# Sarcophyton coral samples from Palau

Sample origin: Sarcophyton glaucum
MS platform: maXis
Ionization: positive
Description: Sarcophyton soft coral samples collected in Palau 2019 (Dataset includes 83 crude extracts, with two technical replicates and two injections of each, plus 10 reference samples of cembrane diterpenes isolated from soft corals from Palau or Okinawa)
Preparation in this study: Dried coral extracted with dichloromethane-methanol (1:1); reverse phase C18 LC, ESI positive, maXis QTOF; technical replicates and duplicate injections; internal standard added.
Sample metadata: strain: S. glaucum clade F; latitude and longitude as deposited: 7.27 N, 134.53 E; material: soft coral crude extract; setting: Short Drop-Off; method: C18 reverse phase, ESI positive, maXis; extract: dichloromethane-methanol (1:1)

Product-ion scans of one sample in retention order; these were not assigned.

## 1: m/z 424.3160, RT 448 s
> (136.0466,8)
> (150.0641,5)
> (178.0992,2)
> (206.1321,3)
> (220.1489,4)
> (346.2979,2)
> (360.3147,14)
> (361.3186,4)
> (409.2917,2)
> (424.3160,100)

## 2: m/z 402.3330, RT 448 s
> (95.0540,1)
> (108.0174,10)
> (320.3204,2)
> (338.3318,100)
> (339.3352,22)
> (340.3398,3)

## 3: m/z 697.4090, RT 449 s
> (353.1999,62)
> (354.2033,15)
> (355.2064,2)
> (357.1820,1)
> (367.1798,76)
> (368.1833,20)
> (369.1865,3)
> (697.4088,100)

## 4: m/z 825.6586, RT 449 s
> (184.0521,5)
> (360.3168,3)
> (422.3013,10)
> (423.3051,4)
> (424.3162,100)
> (425.3194,30)
> (426.3176,7)
> (765.4750,2)
> (766.4811,2)
> (823.4769,4)

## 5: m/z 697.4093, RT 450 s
> (353.1999,72)
> (354.2031,18)
> (355.2062,2)
> (357.1816,1)
> (367.1797,87)
> (368.1830,21)
> (369.1867,3)
> (697.4089,100)

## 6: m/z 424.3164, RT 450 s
> (136.0467,8)
> (150.0637,5)
> (178.0978,4)
> (206.1325,3)
> (220.1466,2)
> (360.3138,13)
> (361.3157,4)
> (409.2920,2)
> (422.3004,6)
> (424.3163,100)

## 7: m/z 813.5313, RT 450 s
> (184.0522,7)
> (467.2722,6)
> (527.2954,86)
> (528.2994,28)
> (529.3019,5)
> (753.5081,3)
> (754.5132,2)
> (810.4919,3)
> (811.5091,4)
> (813.5312,100)

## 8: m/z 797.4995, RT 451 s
> (184.0521,20)
> (319.2142,2)
> (353.2001,12)
> (354.2024,3)
> (465.2570,4)
> (467.2726,100)
> (468.2765,31)
> (469.2794,5)
> (795.4825,6)
> (797.4990,69)

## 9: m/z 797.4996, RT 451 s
> (184.0522,19)
> (319.2129,2)
> (353.2000,12)
> (354.2025,3)
> (465.2576,3)
> (467.2727,100)
> (468.2759,30)
> (469.2794,5)
> (795.4834,5)
> (797.4991,59)

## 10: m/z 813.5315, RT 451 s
> (184.0523,11)
> (467.2733,5)
> (468.2761,2)
> (527.2957,83)
> (528.2986,28)
> (529.3019,4)
> (753.5107,4)
> (810.4899,4)
> (811.5124,5)
> (813.5317,100)

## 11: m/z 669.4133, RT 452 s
> (219.0802,5)
> (338.1750,14)
> (339.1823,17)
> (340.1868,4)
> (353.2000,23)
> (354.2075,87)
> (355.2114,21)
> (356.2136,3)
> (667.4009,4)
> (669.4130,100)

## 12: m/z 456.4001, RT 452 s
> (84.9945,64)
> (85.9973,2)
> (144.0763,9)
> (149.1073,1)
> (184.0515,2)
> (295.2856,2)
> (313.2957,1)
> (397.3245,13)
> (398.3291,7)
> (456.4001,100)

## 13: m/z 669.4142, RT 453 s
> (219.0815,2)
> (295.1908,2)
> (338.1752,6)
> (339.1833,23)
> (340.1862,5)
> (353.1996,44)
> (354.2071,48)
> (355.2112,11)
> (667.3951,4)
> (669.4132,100)

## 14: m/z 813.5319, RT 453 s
> (184.0522,13)
> (467.2737,5)
> (527.2961,75)
> (528.3002,26)
> (529.3049,5)
> (753.5132,3)
> (754.5189,2)
> (810.4943,5)
> (811.5137,5)
> (813.5312,100)

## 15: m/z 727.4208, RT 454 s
> (184.0524,21)
> (337.1671,6)
> (351.1840,13)
> (353.1991,17)
> (397.1916,76)
> (398.1968,18)
> (399.2048,9)
> (669.4113,9)
> (724.5673,7)
> (727.4197,100)

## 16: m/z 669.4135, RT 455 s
> (339.1836,25)
> (340.1868,7)
> (353.2000,58)
> (354.2047,15)
> (355.2133,3)
> (625.4247,2)
> (651.4039,4)
> (652.4058,2)
> (667.3997,3)
> (669.4136,100)

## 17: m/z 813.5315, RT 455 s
> (184.0518,7)
> (467.2733,4)
> (527.2957,56)
> (528.2994,19)
> (529.3044,4)
> (753.5101,3)
> (754.5147,1)
> (810.4915,2)
> (811.5099,3)
> (813.5312,100)

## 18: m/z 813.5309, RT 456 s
> (184.0522,4)
> (467.2740,4)
> (468.2763,1)
> (527.2956,56)
> (528.2991,19)
> (529.3014,4)
> (753.5082,2)
> (754.5122,1)
> (811.5137,2)
> (813.5311,100)

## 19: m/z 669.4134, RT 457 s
> (339.1829,37)
> (340.1875,9)
> (352.1914,1)
> (353.1998,100)
> (354.2039,25)
> (355.2093,5)
> (625.4225,1)
> (651.4060,1)
> (667.3992,2)
> (669.4136,65)

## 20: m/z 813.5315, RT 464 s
> (184.0524,3)
> (467.2733,6)
> (509.2854,4)
> (527.2961,89)
> (528.2995,30)
> (529.3035,6)
> (753.5096,2)
> (795.5201,2)
> (811.5154,3)
> (813.5315,100)

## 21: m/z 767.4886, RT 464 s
> (184.0525,87)
> (185.0563,5)
> (339.1836,20)
> (340.1894,5)
> (449.2597,6)
> (451.2772,14)
> (452.2809,5)
> (483.2661,2)
> (765.4744,9)
> (767.4890,100)

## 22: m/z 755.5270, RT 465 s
> (135.0896,28)
> (184.0536,30)
> (361.2636,62)
> (428.3654,26)
> (467.2727,73)
> (468.2743,29)
> (473.2994,40)
> (677.4937,39)
> (753.5081,100)
> (755.5190,40)

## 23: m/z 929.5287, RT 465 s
> (140.0414,1)
> (347.0849,1)
> (491.2561,1)
> (653.3157,8)
> (654.3203,2)
> (679.3317,5)
> (680.3390,1)
> (767.4709,2)
> (768.4815,1)
> (929.5286,100)

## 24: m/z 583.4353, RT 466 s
> (133.0742,36)
> (135.0901,44)
> (149.1066,31)
> (161.1089,49)
> (173.1096,30)
> (175.1262,32)
> (259.1906,32)
> (307.2160,55)
> (333.2325,51)
> (583.4340,100)

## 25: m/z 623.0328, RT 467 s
> (393.9640,17)
> (413.9706,13)
> (415.9677,14)
> (455.9827,16)
> (475.9904,15)
> (477.9852,30)
> (540.0048,85)
> (541.0079,11)
> (558.0140,25)
> (623.0329,100)

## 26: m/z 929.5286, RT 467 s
> (140.0426,3)
> (333.2342,2)
> (566.5489,2)
> (653.3146,8)
> (654.3192,3)
> (679.3333,4)
> (680.3415,2)
> (813.5269,2)
> (927.5477,2)
> (929.5281,100)

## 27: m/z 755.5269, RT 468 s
> (135.0903,18)
> (175.0528,14)
> (184.0520,17)
> (361.2655,31)
> (467.2726,42)
> (468.2765,17)
> (473.3010,18)
> (677.4957,19)
> (753.5090,100)
> (755.5184,23)

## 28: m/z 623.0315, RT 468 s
> (393.9637,14)
> (413.9690,9)
> (415.9659,10)
> (455.9829,13)
> (475.9892,16)
> (477.9857,28)
> (540.0041,73)
> (541.0061,9)
> (558.0149,27)
> (623.0317,100)

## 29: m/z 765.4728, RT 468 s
> (184.0523,94)
> (185.0553,4)
> (339.1833,24)
> (340.1859,4)
> (449.2612,35)
> (450.2669,14)
> (451.2763,21)
> (452.2813,7)
> (749.4789,3)
> (765.4730,100)

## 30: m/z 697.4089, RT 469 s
> (353.1992,13)
> (354.2030,3)
> (367.1802,22)
> (368.1833,5)
> (369.1914,1)
> (637.3967,1)
> (639.4009,2)
> (655.3923,1)
> (695.4103,1)
> (697.4084,100)

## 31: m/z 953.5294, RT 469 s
> (184.0536,2)
> (677.3153,8)
> (678.3195,2)
> (679.3322,7)
> (680.3358,2)
> (697.4077,2)
> (791.4771,1)
> (813.5304,3)
> (814.5338,2)
> (953.5289,100)

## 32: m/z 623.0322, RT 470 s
> (339.1834,12)
> (393.9642,15)
> (413.9703,10)
> (415.9667,11)
> (455.9830,15)
> (475.9888,15)
> (477.9855,26)
> (540.0040,76)
> (558.0145,27)
> (623.0319,100)

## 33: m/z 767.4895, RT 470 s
> (184.0525,100)
> (185.0556,7)
> (339.1835,27)
> (340.1868,5)
> (449.2612,9)
> (451.2767,23)
> (452.2798,8)
> (749.4819,3)
> (765.4726,18)
> (767.4883,77)

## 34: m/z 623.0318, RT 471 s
> (339.1822,23)
> (393.9641,16)
> (413.9711,12)
> (415.9663,11)
> (455.9835,14)
> (475.9908,17)
> (477.9863,32)
> (540.0039,73)
> (558.0150,25)
> (623.0321,100)

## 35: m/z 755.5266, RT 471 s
> (135.0908,13)
> (175.0546,16)
> (184.0515,17)
> (361.2643,39)
> (392.2847,9)
> (467.2720,92)
> (468.2751,27)
> (677.4940,9)
> (752.4999,13)
> (753.5093,100)

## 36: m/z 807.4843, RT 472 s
> (184.0530,7)
> (339.1831,26)
> (340.1875,5)
> (431.2509,24)
> (432.2539,7)
> (527.2960,7)
> (747.4622,100)
> (748.4659,56)
> (749.4686,14)
> (807.4835,22)

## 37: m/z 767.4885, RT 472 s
> (124.9733,1)
> (184.0524,100)
> (185.0556,5)
> (339.1834,7)
> (340.1866,2)
> (449.2602,3)
> (451.2753,6)
> (452.2799,2)
> (765.4738,7)
> (767.4872,29)

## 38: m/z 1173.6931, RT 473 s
> (555.3464,31)
> (587.2289,14)
> (641.4210,10)
> (697.4086,7)
> (729.4355,7)
> (843.5034,6)
> (857.4916,6)
> (1171.6935,8)
> (1171.7278,8)
> (1173.6998,100)

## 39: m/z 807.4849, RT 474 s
> (184.0524,12)
> (339.1837,21)
> (340.1876,4)
> (431.2503,14)
> (432.2536,5)
> (527.2943,6)
> (747.4625,100)
> (748.4663,57)
> (749.4675,13)
> (807.4832,17)

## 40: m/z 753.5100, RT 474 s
> (184.0520,19)
> (339.1846,7)
> (361.2654,28)
> (392.2866,10)
> (465.2574,11)
> (467.2719,95)
> (468.2784,29)
> (750.4838,12)
> (751.4947,25)
> (753.5096,100)

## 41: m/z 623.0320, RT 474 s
> (339.1830,36)
> (393.9639,15)
> (413.9702,12)
> (415.9676,12)
> (455.9820,15)
> (475.9911,16)
> (477.9849,32)
> (540.0043,78)
> (558.0161,28)
> (623.0309,100)

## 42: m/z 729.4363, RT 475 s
> (175.0537,2)
> (184.0518,3)
> (339.1833,5)
> (353.2002,27)
> (354.2035,7)
> (399.2073,80)
> (400.2115,20)
> (401.2139,4)
> (727.4202,1)
> (729.4357,100)

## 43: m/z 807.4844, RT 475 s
> (184.0527,12)
> (339.1836,18)
> (340.1873,4)
> (431.2511,11)
> (432.2547,4)
> (525.2820,3)
> (747.4626,100)
> (748.4661,57)
> (749.4698,14)
> (807.4838,19)

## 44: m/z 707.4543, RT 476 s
> (379.1814,51)
> (551.3876,49)
> (569.3955,77)
> (570.4027,34)
> (571.4070,46)
> (597.3904,67)
> (598.3981,40)
> (615.4017,100)
> (616.4069,55)
> (657.4160,30)

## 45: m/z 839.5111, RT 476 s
> (184.0524,18)
> (353.1998,34)
> (449.2628,40)
> (450.2641,14)
> (509.2838,24)
> (527.2977,15)
> (779.4890,100)
> (780.4921,60)
> (781.4960,17)
> (839.5105,55)

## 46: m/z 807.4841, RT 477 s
> (184.0528,33)
> (339.1832,20)
> (431.2493,12)
> (432.2551,4)
> (525.2817,9)
> (527.2973,4)
> (747.4628,100)
> (748.4654,52)
> (749.4698,15)
> (807.4851,18)

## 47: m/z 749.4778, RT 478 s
> (184.0524,49)
> (339.1835,80)
> (340.1862,18)
> (361.2656,5)
> (433.2655,54)
> (434.2693,15)
> (465.2566,7)
> (467.2726,51)
> (468.2774,9)
> (749.4784,100)

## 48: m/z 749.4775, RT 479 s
> (184.0527,100)
> (339.1831,63)
> (340.1860,12)
> (361.2654,9)
> (433.2661,49)
> (434.2703,14)
> (465.2562,8)
> (467.2734,88)
> (468.2770,15)
> (749.4769,75)

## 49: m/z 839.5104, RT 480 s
> (353.2006,18)
> (449.2625,8)
> (507.2695,16)
> (509.2841,7)
> (527.2968,11)
> (779.4891,100)
> (780.4920,56)
> (781.4947,15)
> (837.4933,12)
> (839.5105,36)

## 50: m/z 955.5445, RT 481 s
> (541.3703,1)
> (625.4249,1)
> (653.3156,7)
> (654.3152,2)
> (679.3297,1)
> (705.3488,2)
> (706.3531,1)
> (793.4879,1)
> (953.5967,1)
> (955.5446,100)

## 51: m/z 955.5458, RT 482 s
> (437.1909,2)
> (440.3151,3)
> (541.3693,9)
> (542.3740,3)
> (641.4186,1)
> (653.3151,7)
> (654.3145,2)
> (679.3298,2)
> (705.3463,3)
> (955.5446,100)

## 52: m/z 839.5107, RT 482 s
> (353.1999,26)
> (449.2628,16)
> (507.2689,31)
> (509.2852,96)
> (510.2897,29)
> (527.2962,20)
> (779.4872,100)
> (780.4921,54)
> (837.4900,25)
> (839.5114,91)

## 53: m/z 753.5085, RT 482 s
> (184.0528,10)
> (339.1837,40)
> (340.1854,8)
> (361.2654,15)
> (465.2567,37)
> (466.2617,13)
> (467.2729,89)
> (468.2771,33)
> (751.4918,51)
> (753.5089,100)

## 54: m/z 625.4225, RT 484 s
> (338.1750,7)
> (339.1834,28)
> (340.1874,6)
> (477.9853,6)
> (540.0034,13)
> (558.0154,4)
> (622.0284,100)
> (623.0311,24)
> (623.4043,4)
> (625.4224,34)

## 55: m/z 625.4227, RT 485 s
> (338.1750,8)
> (339.1835,23)
> (340.1880,6)
> (477.9846,5)
> (540.0032,14)
> (558.0150,5)
> (622.0286,100)
> (623.0316,25)
> (623.4080,7)
> (625.4228,29)

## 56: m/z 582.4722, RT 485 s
> (84.9941,20)
> (137.1055,4)
> (147.0928,4)
> (157.0258,13)
> (165.1052,5)
> (239.2201,4)
> (257.2337,5)
> (267.1454,30)
> (268.1482,4)
> (582.4723,100)

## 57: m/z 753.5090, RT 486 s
> (184.0521,8)
> (339.1827,14)
> (361.2656,9)
> (465.2572,30)
> (466.2608,10)
> (467.2723,78)
> (468.2774,31)
> (469.2822,8)
> (751.4916,26)
> (753.5095,100)

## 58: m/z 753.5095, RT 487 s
> (184.0522,7)
> (319.2134,12)
> (339.1844,7)
> (361.2654,6)
> (465.2577,11)
> (467.2727,96)
> (468.2773,42)
> (469.2811,10)
> (751.4937,13)
> (753.5092,100)

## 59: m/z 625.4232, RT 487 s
> (339.1830,16)
> (340.1883,4)
> (393.9636,3)
> (477.9850,5)
> (540.0042,13)
> (558.0145,4)
> (622.0287,100)
> (623.0326,23)
> (623.4102,3)
> (625.4225,22)

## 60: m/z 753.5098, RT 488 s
> (184.0523,4)
> (319.2130,12)
> (361.2660,4)
> (465.2582,4)
> (467.2728,100)
> (468.2777,36)
> (469.2809,8)
> (750.4803,5)
> (751.4914,7)
> (753.5090,93)

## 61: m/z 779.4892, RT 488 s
> (184.0520,2)
> (301.2003,1)
> (353.2000,19)
> (354.2036,4)
> (365.2005,3)
> (449.2614,55)
> (450.2654,17)
> (451.2733,4)
> (695.4305,2)
> (779.4890,100)

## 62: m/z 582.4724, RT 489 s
> (84.9942,31)
> (119.0569,15)
> (145.0754,11)
> (147.0912,12)
> (157.0265,18)
> (157.0777,14)
> (173.1102,10)
> (183.0952,9)
> (267.1451,36)
> (582.4719,100)

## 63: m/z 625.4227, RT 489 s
> (309.2072,3)
> (339.1834,18)
> (340.1873,5)
> (393.9639,3)
> (477.9856,5)
> (540.0032,14)
> (558.0132,4)
> (622.0287,100)
> (623.0319,22)
> (625.4225,26)

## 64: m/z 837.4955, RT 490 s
> (184.0527,8)
> (353.2007,11)
> (447.2440,6)
> (449.2591,5)
> (507.2684,81)
> (508.2708,28)
> (509.2771,5)
> (779.4893,12)
> (780.4918,7)
> (837.4947,100)

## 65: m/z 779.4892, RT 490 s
> (184.0527,12)
> (196.0545,4)
> (353.2001,21)
> (365.1983,4)
> (449.2609,58)
> (450.2644,19)
> (451.2763,14)
> (452.2805,5)
> (695.4315,4)
> (779.4886,100)

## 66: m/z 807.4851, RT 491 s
> (184.0522,88)
> (185.0543,4)
> (198.0700,4)
> (339.1842,11)
> (431.2509,14)
> (432.2551,6)
> (747.4628,100)
> (748.4656,59)
> (749.4669,14)
> (807.4832,28)

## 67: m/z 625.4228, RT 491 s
> (339.1833,10)
> (340.1885,4)
> (477.9863,5)
> (540.0035,12)
> (558.0154,5)
> (607.4146,3)
> (622.0286,100)
> (623.0325,24)
> (623.4041,3)
> (625.4233,30)

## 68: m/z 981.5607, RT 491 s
> (347.0856,1)
> (625.4221,1)
> (653.4180,1)
> (679.3325,6)
> (680.3350,2)
> (705.3452,2)
> (706.3512,1)
> (819.5018,1)
> (820.5119,1)
> (981.5605,100)

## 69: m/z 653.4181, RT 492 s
> (309.2075,2)
> (339.1827,2)
> (353.1992,4)
> (367.1795,100)
> (368.1830,23)
> (369.1863,3)
> (653.4172,31)

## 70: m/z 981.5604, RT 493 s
> (333.2331,1)
> (679.3306,8)
> (680.3353,3)
> (681.3384,1)
> (705.3492,3)
> (706.3528,1)
> (819.5086,1)
> (820.5081,1)
> (981.5604,100)

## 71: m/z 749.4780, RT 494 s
> (184.0522,100)
> (339.1829,26)
> (340.1865,7)
> (433.2662,14)
> (465.2578,17)
> (466.2606,7)
> (467.2720,20)
> (468.2779,8)
> (746.6124,7)
> (749.4771,76)

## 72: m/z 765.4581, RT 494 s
> (146.9575,3)
> (184.0522,100)
> (185.0559,4)
> (339.1834,9)
> (451.2769,8)
> (489.2383,4)
> (517.2753,3)
> (703.4694,4)
> (749.4760,4)
> (765.4606,22)

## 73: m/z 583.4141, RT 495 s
> (119.0569,74)
> (121.0731,53)
> (133.0743,54)
> (145.0754,73)
> (157.0772,100)
> (171.0952,73)
> (173.1103,59)
> (183.0962,64)
> (209.1134,67)
> (275.1656,52)

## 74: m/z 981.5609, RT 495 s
> (184.0517,2)
> (355.1701,2)
> (625.4161,2)
> (669.4119,2)
> (679.3321,6)
> (680.3439,2)
> (819.5223,2)
> (979.5787,2)
> (979.6432,6)
> (981.5615,100)

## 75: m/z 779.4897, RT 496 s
> (184.0522,4)
> (301.2033,2)
> (353.2000,22)
> (354.2040,6)
> (365.2016,6)
> (366.2044,1)
> (449.2618,100)
> (450.2660,33)
> (451.2693,5)
> (779.4892,53)

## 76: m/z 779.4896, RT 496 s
> (184.0528,5)
> (301.2007,4)
> (353.1995,21)
> (354.2043,4)
> (365.2018,7)
> (449.2612,100)
> (450.2652,29)
> (451.2692,5)
> (776.5980,2)
> (779.4892,47)

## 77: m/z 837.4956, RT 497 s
> (184.0518,3)
> (353.1992,5)
> (359.2101,1)
> (447.2476,3)
> (507.2690,100)
> (508.2723,30)
> (509.2762,6)
> (777.4737,2)
> (779.4860,2)
> (837.4949,42)

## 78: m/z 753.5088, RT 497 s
> (184.0519,8)
> (339.1836,7)
> (361.2656,4)
> (465.2587,7)
> (467.2724,100)
> (468.2757,31)
> (469.2794,6)
> (485.2852,4)
> (751.4926,20)
> (753.5077,43)

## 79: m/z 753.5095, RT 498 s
> (184.0523,7)
> (319.2122,3)
> (361.2632,6)
> (465.2566,6)
> (467.2728,100)
> (468.2763,34)
> (469.2800,6)
> (485.2826,7)
> (751.4929,15)
> (753.5084,38)

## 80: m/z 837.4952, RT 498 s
> (184.0525,10)
> (353.1996,10)
> (447.2455,8)
> (507.2688,100)
> (508.2735,31)
> (509.2760,6)
> (657.5815,4)
> (777.4714,4)
> (779.4821,4)
> (837.4947,46)

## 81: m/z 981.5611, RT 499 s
> (625.4226,5)
> (626.4192,3)
> (653.3165,4)
> (655.4045,2)
> (669.4064,3)
> (731.3629,6)
> (732.3674,3)
> (978.6629,3)
> (979.6522,6)
> (981.5593,100)

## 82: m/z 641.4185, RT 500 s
> (262.2378,13)
> (280.2493,7)
> (339.1819,13)
> (355.1783,84)
> (356.1829,23)
> (500.4785,14)
> (518.4915,18)
> (520.5093,8)
> (639.3998,16)
> (641.4174,100)

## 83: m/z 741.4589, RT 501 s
> (124.9729,2)
> (184.0523,100)
> (185.0558,5)
> (307.2146,3)
> (491.2582,17)
> (492.2615,5)
> (555.4948,6)
> (556.5018,2)
> (738.5635,3)
> (741.4569,60)

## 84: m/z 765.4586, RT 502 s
> (146.9555,3)
> (184.0523,100)
> (185.0552,4)
> (491.2580,13)
> (492.2628,3)
> (515.2584,12)
> (516.2612,4)
> (703.4712,3)
> (763.4966,6)
> (765.4578,91)

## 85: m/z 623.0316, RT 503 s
> (331.9443,12)
> (339.1830,63)
> (393.9635,20)
> (415.9672,13)
> (455.9817,19)
> (475.9911,18)
> (477.9859,37)
> (540.0042,88)
> (558.0164,32)
> (623.0311,100)

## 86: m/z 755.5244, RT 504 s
> (184.0522,31)
> (361.2642,15)
> (465.2553,14)
> (467.2717,31)
> (468.2788,15)
> (485.2835,100)
> (486.2862,31)
> (752.4952,13)
> (753.5051,38)
> (755.5236,65)

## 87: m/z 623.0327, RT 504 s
> (339.1832,43)
> (393.9638,18)
> (413.9719,11)
> (415.9685,13)
> (455.9834,16)
> (475.9890,17)
> (477.9860,33)
> (540.0038,89)
> (558.0146,27)
> (623.0325,100)

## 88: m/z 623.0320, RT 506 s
> (339.1835,37)
> (393.9646,17)
> (413.9719,10)
> (455.9818,13)
> (475.9891,15)
> (477.9865,28)
> (540.0042,81)
> (541.0044,9)
> (558.0162,24)
> (623.0311,100)

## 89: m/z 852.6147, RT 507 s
> (85.0675,11)
> (184.0523,22)
> (569.3111,9)
> (665.5878,10)
> (667.6038,100)
> (668.6075,55)
> (669.6093,15)
> (789.4705,25)
> (790.4782,16)
> (849.4969,9)

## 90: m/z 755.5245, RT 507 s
> (184.0522,14)
> (361.2657,10)
> (467.2742,19)
> (468.2797,8)
> (485.2845,100)
> (486.2885,29)
> (487.2940,4)
> (752.4965,5)
> (753.5055,16)
> (755.5244,61)

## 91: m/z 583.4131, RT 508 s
> (119.0558,71)
> (145.0750,99)
> (157.0762,96)
> (159.0940,82)
> (169.0776,75)
> (171.0933,100)
> (173.1108,98)
> (195.0964,74)
> (197.1124,79)
> (209.1132,81)

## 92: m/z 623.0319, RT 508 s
> (339.1822,24)
> (393.9644,15)
> (413.9691,12)
> (415.9652,11)
> (455.9825,13)
> (475.9892,16)
> (477.9842,26)
> (540.0032,76)
> (558.0153,21)
> (623.0314,100)

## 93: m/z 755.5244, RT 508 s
> (184.0526,13)
> (361.2646,10)
> (467.2733,16)
> (468.2776,12)
> (485.2838,100)
> (486.2866,29)
> (487.2904,6)
> (752.4963,4)
> (753.5099,17)
> (755.5250,76)

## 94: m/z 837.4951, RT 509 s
> (184.0523,36)
> (305.1995,15)
> (353.2029,20)
> (447.2451,17)
> (507.2692,100)
> (508.2727,36)
> (631.5280,28)
> (632.5368,16)
> (775.5259,16)
> (837.4948,58)

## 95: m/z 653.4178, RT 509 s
> (325.2037,8)
> (339.1816,9)
> (341.1944,4)
> (353.2011,24)
> (354.2036,5)
> (367.1791,38)
> (368.1825,13)
> (651.4142,12)
> (651.4654,8)
> (653.4184,100)

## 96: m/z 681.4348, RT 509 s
> (353.1998,11)
> (354.2037,3)
> (369.1959,21)
> (370.1989,6)
> (387.2036,3)
> (429.2185,10)
> (430.2224,2)
> (621.4095,7)
> (622.4156,3)
> (681.4346,100)

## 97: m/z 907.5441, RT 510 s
> (104.0766,1)
> (313.2632,1)
> (651.2991,2)
> (652.3069,1)
> (659.3615,7)
> (660.3709,2)
> (745.4877,2)
> (767.4780,1)
> (768.4870,1)
> (907.5436,100)

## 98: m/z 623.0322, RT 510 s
> (339.1830,45)
> (393.9646,15)
> (413.9715,11)
> (415.9642,9)
> (455.9817,14)
> (475.9898,15)
> (477.9849,29)
> (540.0045,77)
> (558.0154,26)
> (623.0311,100)

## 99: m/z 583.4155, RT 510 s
> (119.0567,72)
> (121.0724,75)
> (133.0742,80)
> (145.0749,93)
> (147.0933,75)
> (157.0764,100)
> (159.0932,67)
> (171.0945,76)
> (173.1107,75)
> (209.1143,65)

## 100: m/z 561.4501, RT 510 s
> (95.0526,20)
> (133.0738,39)
> (135.0901,21)
> (147.0928,21)
> (213.1452,37)
> (231.1576,43)
> (282.2681,20)
> (310.2988,31)
> (313.2626,100)
> (314.2655,25)

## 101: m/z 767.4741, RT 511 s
> (135.0897,1)
> (184.0525,32)
> (185.0561,2)
> (333.2327,2)
> (491.2579,16)
> (492.2619,4)
> (493.2667,1)
> (517.2758,11)
> (518.2773,3)
> (767.4736,100)

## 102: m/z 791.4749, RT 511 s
> (184.0525,15)
> (243.0694,1)
> (515.2593,15)
> (516.2618,5)
> (517.2744,13)
> (518.2790,4)
> (519.2766,1)
> (731.4673,1)
> (735.5001,1)
> (791.4742,100)

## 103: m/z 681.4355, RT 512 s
> (339.1837,6)
> (353.1996,47)
> (354.2033,12)
> (369.1966,23)
> (370.1976,5)
> (399.2075,90)
> (400.2095,5)
> (429.2221,12)
> (621.4160,7)
> (681.4335,100)

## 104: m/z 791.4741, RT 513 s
> (184.0524,15)
> (243.0667,2)
> (449.2605,2)
> (509.2852,1)
> (515.2589,18)
> (516.2636,6)
> (517.2742,17)
> (518.2774,5)
> (735.4973,2)
> (791.4738,100)

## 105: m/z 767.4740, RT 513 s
> (159.0934,2)
> (161.1080,2)
> (184.0526,44)
> (185.0548,3)
> (333.2328,4)
> (491.2581,15)
> (492.2631,5)
> (517.2756,11)
> (518.2781,3)
> (767.4731,100)

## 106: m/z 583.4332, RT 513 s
> (119.0565,47)
> (135.0908,53)
> (147.0909,48)
> (157.0764,46)
> (159.0935,57)
> (171.0943,54)
> (173.1102,44)
> (259.1919,47)
> (307.2174,47)
> (583.4377,100)

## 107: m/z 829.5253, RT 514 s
> (133.0740,9)
> (161.1110,7)
> (184.0521,100)
> (239.1632,8)
> (257.1753,8)
> (259.1903,7)
> (331.2159,11)
> (333.2322,38)
> (651.5383,10)
> (775.5280,12)

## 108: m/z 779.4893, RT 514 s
> (184.0525,9)
> (301.2043,2)
> (353.2010,26)
> (354.2034,6)
> (449.2614,59)
> (450.2663,18)
> (451.2708,4)
> (776.6012,2)
> (777.4775,1)
> (779.4887,100)

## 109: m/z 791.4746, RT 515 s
> (104.0759,10)
> (184.0525,100)
> (449.2605,7)
> (507.2702,16)
> (509.2851,8)
> (515.2598,9)
> (517.2756,10)
> (735.5010,7)
> (788.5748,7)
> (791.4753,64)

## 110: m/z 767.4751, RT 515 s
> (146.9573,2)
> (184.0522,100)
> (185.0559,5)
> (491.2583,5)
> (510.3161,2)
> (517.2735,4)
> (709.5154,3)
> (764.5710,2)
> (765.4722,2)
> (767.4749,33)

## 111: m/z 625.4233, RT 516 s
> (339.1836,27)
> (340.1867,6)
> (455.9830,3)
> (475.9897,3)
> (477.9850,5)
> (540.0039,13)
> (558.0142,4)
> (622.0289,100)
> (623.0315,23)
> (625.4238,27)

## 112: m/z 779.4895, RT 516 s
> (184.0526,48)
> (353.2022,24)
> (354.2045,8)
> (449.2615,63)
> (450.2684,18)
> (451.2779,12)
> (467.2763,8)
> (776.5965,13)
> (777.4778,7)
> (779.4896,100)

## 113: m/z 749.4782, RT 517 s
> (184.0524,42)
> (185.0551,3)
> (303.2057,2)
> (339.1838,31)
> (340.1870,6)
> (361.2630,3)
> (433.2662,14)
> (434.2690,4)
> (746.6105,2)
> (749.4779,100)

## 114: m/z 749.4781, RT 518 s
> (184.0524,39)
> (185.0559,3)
> (321.3033,2)
> (339.1834,39)
> (340.1868,9)
> (361.2659,3)
> (433.2662,17)
> (434.2691,6)
> (746.6063,2)
> (749.4772,100)

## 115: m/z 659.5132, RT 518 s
> (262.2387,70)
> (263.2412,13)
> (296.2466,17)
> (350.2961,8)
> (516.4749,83)
> (517.4790,31)
> (518.4816,7)
> (534.4857,100)
> (535.4883,39)
> (536.4926,10)

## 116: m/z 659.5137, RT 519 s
> (245.2102,6)
> (262.2388,69)
> (263.2417,16)
> (296.2465,17)
> (486.4633,8)
> (516.4753,84)
> (517.4784,31)
> (534.4860,100)
> (535.4897,38)
> (536.4939,8)

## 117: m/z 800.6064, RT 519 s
> (104.0762,11)
> (132.0746,4)
> (184.0525,100)
> (185.0548,11)
> (527.2963,14)
> (528.2991,6)
> (797.5336,14)
> (797.6270,5)
> (798.5383,9)
> (800.6070,67)

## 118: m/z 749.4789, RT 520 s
> (184.0524,100)
> (185.0555,8)
> (339.1832,34)
> (340.1866,9)
> (361.2664,6)
> (433.2656,24)
> (434.2705,7)
> (461.2262,7)
> (747.4624,8)
> (749.4777,75)
